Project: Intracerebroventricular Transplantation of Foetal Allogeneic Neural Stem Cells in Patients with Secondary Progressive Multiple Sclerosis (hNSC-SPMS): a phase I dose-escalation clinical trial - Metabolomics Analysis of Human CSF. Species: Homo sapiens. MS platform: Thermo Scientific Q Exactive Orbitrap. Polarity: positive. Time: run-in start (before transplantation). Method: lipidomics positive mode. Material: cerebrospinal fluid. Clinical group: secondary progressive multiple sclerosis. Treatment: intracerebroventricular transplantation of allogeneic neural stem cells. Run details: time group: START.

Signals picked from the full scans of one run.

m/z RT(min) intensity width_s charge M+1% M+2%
130.159 3.93 1.3e5 103 - - -
285.298 3.93 1.3e5 85 - - -
431.243 3.93 1.1e5 85 - - -
661.358 3.93 2.5e4 72 - - -
311.314 3.93 2.1e4 55 - - -
414.185 3.93 1.6e4 33 - - -
721.414 3.93 1.6e4 57 - - -
144.138 3.93 1.2e4 12 - - -
523.097 3.93 1.1e4 7 - - -
136.735 3.93 9.5e3 12 - - -
448.270 3.95 8.7e4 81 - - -
205.004 3.95 4.7e4 81 - - -
734.390 3.95 2.6e4 69 - - -
283.031 3.95 1.5e4 13 - - -
374.233 3.95 1.2e4 16 - - -
256.046 3.95 1.2e4 10 - - -
198.149 3.95 1.1e4 12 - - -
230.175 3.95 1.0e4 10 - - -
412.189 3.97 4.5e4 68 - - -
135.084 3.97 1.2e4 33 - - -
491.320 3.97 1.1e4 8 - - -
395.182 4.01 1.2e4 23 - - -
467.243 4.04 2.8e4 74 - - -
479.285 4.04 1.4e4 27 - - -
358.067 4.04 1.2e4 7 - - -
519.236 4.04 1.1e4 5 - - -
546.401 4.04 1.0e4 9 - - -
401.160 4.06 1.3e4 17 - - -
131.163 4.08 1.5e4 25 - - -
470.254 4.10 1.4e4 23 - - -
266.120 4.10 1.2e4 12 - - -
240.232 4.10 1.2e4 7 - - -
776.232 4.12 1.5e4 27 - - -
493.167 4.15 2.0e4 59 - - -
396.175 4.17 1.4e4 31 - - -
300.079 4.17 1.2e4 10 - - -
285.243 4.17 1.2e4 20 - - -
394.180 4.19 4.4e4 87 - - -
420.265 4.19 2.6e4 76 - - -
258.270 4.19 1.7e4 40 - - -
502.236 4.21 3.0e4 89 - - -
344.104 4.21 1.5e4 10 - - -
420.319 4.21 1.2e4 17 - - -
498.249 4.23 1.6e4 34 - - -
344.352 4.23 1.5e4 33 - - -
549.235 4.23 1.3e4 9 - - -
416.037 4.23 1.1e4 8 - - -
201.072 4.25 2.5e4 81 - - -
168.037 4.25 1.5e4 23 - - -
401.159 4.25 1.3e4 7 - - -
131.163 4.25 1.2e4 5 - - -
286.302 4.25 1.2e4 8 - - -
210.121 4.28 2.1e5 91 - - -
546.401 4.28 1.5e4 7 - - -
220.103 4.30 6.4e4 57 - - -
473.290 4.30 2.3e4 68 - - -
444.151 4.30 1.8e4 25 - - -
202.068 4.30 1.7e4 59 - - -
419.128 4.30 1.6e4 30 - - -
512.416 4.32 2.0e4 68 - - -
497.154 4.32 1.5e4 25 - - -
360.208 4.34 5.4e4 93 - - -
417.132 4.34 3.6e4 43 - - -
433.109 4.34 2.6e4 46 - - -
669.221 4.34 1.3e4 23 - - -
478.281 4.36 5.7e4 86 - - -
198.185 4.36 2.2e4 76 - - -
387.180 4.36 2.0e4 74 - - -
220.170 4.36 1.8e4 66 - - -
264.148 4.38 3.9e4 40 - - -
290.269 4.38 3.8e4 98 - - -
284.186 4.38 2.0e4 61 - - -
493.101 4.38 1.7e4 43 - - -
442.178 4.38 1.6e4 18 - - -
720.410 4.41 3.4e4 81 - - -
490.317 4.41 3.0e4 87 - - -
248.051 4.41 2.4e4 44 - - -
438.142 4.41 2.2e4 46 - - -
240.103 4.41 2.1e4 35 - - -
241.098 4.41 1.6e4 30 - - -
184.189 4.43 6.8e4 93 - - -
480.927 4.43 2.0e4 30 - - -
362.104 4.43 1.5e4 10 - - -
197.129 4.43 1.5e4 16 - - -
299.164 4.45 5.7e4 89 - - -
437.237 4.45 3.5e4 77 - - -
278.128 4.45 3.4e4 46 - - -
538.317 4.45 2.8e4 72 - - -
478.192 4.45 2.6e4 66 - - -
710.962 4.45 2.4e4 29 - - -
575.105 4.45 1.8e4 70 - - -
401.196 4.45 1.8e4 63 - - -
517.211 4.45 1.7e4 9 - - -
679.014 4.45 1.5e4 25 - - -
703.407 4.45 1.5e4 27 - - -
262.150 4.47 2.0e5 53 1 18 -
462.161 4.47 5.7e4 55 - - -
243.119 4.47 4.5e4 42 - - -
342.178 4.47 2.3e4 63 - - -
379.131 4.47 1.9e4 66 - - -
527.186 4.47 1.6e4 48 - - -
526.191 4.47 1.5e4 47 - - -
238.070 4.47 1.5e4 18 - - -
160.133 4.47 1.4e4 16 - - -
184.133 4.47 1.3e4 10 - - -
251.164 4.49 2.7e5 98 - - -
437.273 4.49 2.5e5 86 - - -
169.170 4.49 2.4e5 90 - - -
479.320 4.49 1.7e5 90 1 20 -
467.262 4.49 1.3e5 81 1 19 -
141.139 4.49 9.7e4 93 - - -
226.180 4.49 4.1e4 103 - - -
154.142 4.49 3.6e4 147 - - -
184.170 4.49 3.6e4 91 - - -
238.106 4.49 3.5e4 38 - - -
225.209 4.49 3.0e4 66 - - -
257.168 4.49 2.9e4 132 - - -
470.135 4.49 2.8e4 59 - - -
397.142 4.49 2.7e4 78 - - -
211.194 4.49 2.1e4 43 - - -
220.139 4.49 2.1e4 39 - - -
430.244 4.49 1.9e4 21 - - -
266.120 4.49 1.8e4 30 - - -
453.225 4.49 1.6e4 17 - - -
460.128 4.49 1.6e4 26 - - -
216.053 4.49 1.6e4 16 - - -
219.054 4.49 1.5e4 17 - - -
235.238 4.49 1.5e4 9 - - -
131.163 4.49 1.4e4 20 - - -
768.411 4.49 1.3e4 8 - - -
271.051 4.51 4.7e4 69 - - -
441.176 4.51 4.1e4 42 - - -
170.154 4.51 3.7e4 100 - - -
526.282 4.51 2.7e4 78 - - -
279.232 4.51 1.4e4 10 - - -
204.020 4.54 3.8e4 72 - - -
501.233 4.54 2.7e4 55 - - -
288.066 4.54 1.8e4 48 - - -
280.151 4.54 1.5e4 9 - - -
300.168 4.54 1.3e4 13 - - -
496.421 4.56 1.9e4 66 - - -
470.091 4.56 1.4e4 17 - - -
438.276 4.58 4.1e4 85 - - -
430.259 4.58 3.7e4 99 - - -
531.273 4.58 1.7e4 5 - - -
444.151 4.58 1.4e4 7 - - -
230.175 4.58 1.3e4 26 - - -
264.090 4.58 1.2e4 10 - - -
526.317 4.60 1.9e5 89 - - -
228.020 4.60 4.9e4 76 - - -
252.167 4.60 4.7e4 93 - - -
472.132 4.62 2.2e4 51 - - -
570.458 4.62 1.9e4 70 - - -
241.173 4.62 1.8e4 64 - - -
454.236 4.62 1.5e4 10 - - -
247.051 4.64 1.9e5 73 - - -
290.082 4.64 8.7e4 66 - - -
274.274 4.64 6.3e4 108 - - -
486.276 4.64 4.8e4 79 - - -
575.320 4.64 2.4e4 74 - - -
239.225 4.64 1.8e4 56 - - -
185.129 4.64 1.7e4 40 - - -
418.223 4.67 1.7e5 87 - - -
135.081 4.67 1.2e5 89 - - -
420.246 4.67 8.7e4 90 - - -
527.320 4.67 6.9e4 83 - - -
192.110 4.67 6.0e4 86 - - -
525.189 4.67 4.1e4 63 - - -
702.400 4.67 3.5e4 79 - - -
248.035 4.67 2.5e4 76 - - -
436.234 4.69 1.4e5 82 - - -
477.189 4.69 6.8e4 69 - - -
642.343 4.69 6.3e4 85 1 53 -
479.186 4.69 3.1e4 68 - - -
504.208 4.69 2.8e4 77 - - -
212.037 4.69 2.7e4 42 - - -
450.249 4.69 2.5e4 76 - - -
493.259 4.69 2.4e4 76 - - -
416.215 4.69 2.3e4 72 - - -
463.163 4.69 2.1e4 33 - - -
244.191 4.69 2.0e4 77 - - -
156.138 4.69 1.6e4 64 - - -
469.093 4.69 1.5e4 23 - - -
419.262 4.71 1.7e5 98 - - -
435.142 4.71 1.5e5 53 1 34 46
378.218 4.71 6.2e4 89 - - -
462.294 4.71 4.3e4 83 - - -
193.007 4.71 3.1e4 33 - - -
468.390 4.71 2.0e4 123 - - -
451.120 4.73 5.8e4 46 - - -
209.201 4.73 5.0e4 111 - - -
678.364 4.73 4.1e4 78 - - -
478.139 4.73 3.5e4 42 - - -
399.166 4.73 1.8e4 40 - - -
459.187 4.75 1.2e5 46 1 29 -
236.073 4.75 8.3e4 8 - - -
475.165 4.75 6.8e4 10 - - -
239.126 4.75 6.1e4 34 - - -
256.184 4.75 4.4e4 10 - - -
255.103 4.75 4.4e4 26 - - -
201.109 4.75 4.3e4 7 - - -
230.248 4.75 3.7e4 138 - - -
217.042 4.75 3.2e4 5 - - -
457.153 4.75 3.0e4 38 - - -
266.145 4.75 2.9e4 38 - - -
550.629 4.75 2.6e4 39 - - -
259.097 4.75 2.0e4 53 - - -
181.029 4.77 2.7e5 5 - - -
177.044 4.77 2.7e5 7 - - -
221.124 4.77 2.5e5 40 1 9 17
175.064 4.77 2.0e5 5 - - -
218.107 4.77 1.9e5 7 - - -
159.033 4.77 1.8e5 5 - - -
140.002 4.77 1.8e5 5 - - -
165.051 4.77 1.8e5 7 - - -
235.122 4.77 1.7e5 7 - - -
185.083 4.77 1.7e5 7 - - -
263.134 4.77 1.7e5 7 - - -
241.086 4.77 1.7e5 5 - - -
161.066 4.77 1.7e5 5 - - -
218.070 4.77 1.7e5 36 - - -
301.045 4.77 1.6e5 4 - - -
237.138 4.77 1.6e5 7 - - -
260.154 4.77 1.5e5 7 - - -
342.071 4.77 1.4e5 5 - - -
225.109 4.77 1.4e5 7 - - -
319.056 4.77 1.3e5 5 - - -
177.080 4.77 1.3e5 5 - - -
326.094 4.77 1.3e5 5 - - -
303.078 4.77 1.1e5 4 - - -
217.111 4.77 1.1e5 7 - - -
158.049 4.77 1.1e5 5 - - -
143.055 4.77 9.6e4 7 - - -
279.185 4.77 9.5e4 7 - - -
277.169 4.77 9.4e4 7 - - -
146.154 4.77 9.3e4 60 - - -
201.097 4.77 9.1e4 5 - - -
216.091 4.77 8.4e4 7 - - -
237.101 4.77 7.9e4 10 - - -
235.238 4.77 7.8e4 5 - - -
261.155 4.77 7.5e4 8 - - -
249.254 4.77 7.5e4 7 - - -
319.018 4.77 7.4e4 5 - - -
279.112 4.77 7.3e4 5 - - -
379.075 4.77 7.0e4 5 - - -
241.123 4.77 6.7e4 7 - - -
258.138 4.77 6.3e4 5 - - -
247.114 4.77 6.2e4 8 - - -
179.048 4.77 5.1e4 7 - - -
238.061 4.77 5.1e4 5 - - -
217.075 4.77 5.0e4 5 - - -
142.035 4.77 4.9e4 8 - - -
496.340 4.77 4.7e4 5 - - -
179.077 4.77 4.5e4 8 - - -
221.160 4.77 4.2e4 5 - - -
195.054 4.77 2.8e4 12 - - -
217.012 4.77 2.8e4 13 - - -
368.425 4.77 2.2e4 5 - - -
205.067 4.77 2.1e4 47 - - -
187.057 4.77 1.9e4 8 - - -
141.984 4.80 2.3e5 5 - - -
181.015 4.80 2.3e5 7 - - -
178.050 4.80 2.2e5 7 - - -
220.028 4.80 1.9e5 5 - - -
158.012 4.80 1.7e5 7 - - -
161.015 4.80 1.7e5 5 - - -
197.022 4.80 1.3e5 5 - - -
183.010 4.80 1.2e5 7 - - -
140.986 4.80 1.2e5 7 - - -
241.036 4.80 1.2e5 5 - - -
155.996 4.80 1.1e5 5 - - -
175.985 4.80 1.1e5 7 - - -
140.996 4.80 9.7e4 5 - - -
157.975 4.80 9.2e4 5 - - -
180.045 4.80 8.5e4 7 - - -
160.017 4.80 8.4e4 7 - - -
182.022 4.80 7.8e4 7 - - -
202.228 4.80 7.7e4 7 - - -
216.053 4.80 7.6e4 5 - - -
158.973 4.80 7.2e4 7 - - -
175.001 4.80 6.8e4 5 - - -
176.983 4.80 6.2e4 7 - - -
160.007 4.80 6.1e4 5 - - -
237.064 4.80 5.8e4 7 - - -
360.044 4.80 5.4e4 5 - - -
261.181 4.80 4.5e4 7 - - -
216.017 4.80 4.4e4 5 - - -
216.028 4.80 4.4e4 7 - - -
177.981 4.80 4.2e4 5 - - -
157.991 4.80 4.2e4 5 - - -
202.129 4.80 3.6e4 8 - - -
222.005 4.80 3.3e4 5 - - -
172.976 4.80 2.3e4 7 - - -
247.167 4.82 1.3e5 12 1 12 -
146.165 4.82 5.6e4 5 - - -
280.954 4.82 5.4e4 7 - - -
240.028 4.82 3.3e4 7 - - -
362.958 4.84 3.5e4 7 - - -
164.921 4.86 7.2e4 9 - - -
154.120 4.86 4.5e4 9 - - -
140.105 4.86 4.0e4 9 - - -
233.149 4.86 1.9e4 7 - - -
363.955 4.86 1.3e4 5 - - -
278.180 4.88 1.7e4 5 - - -
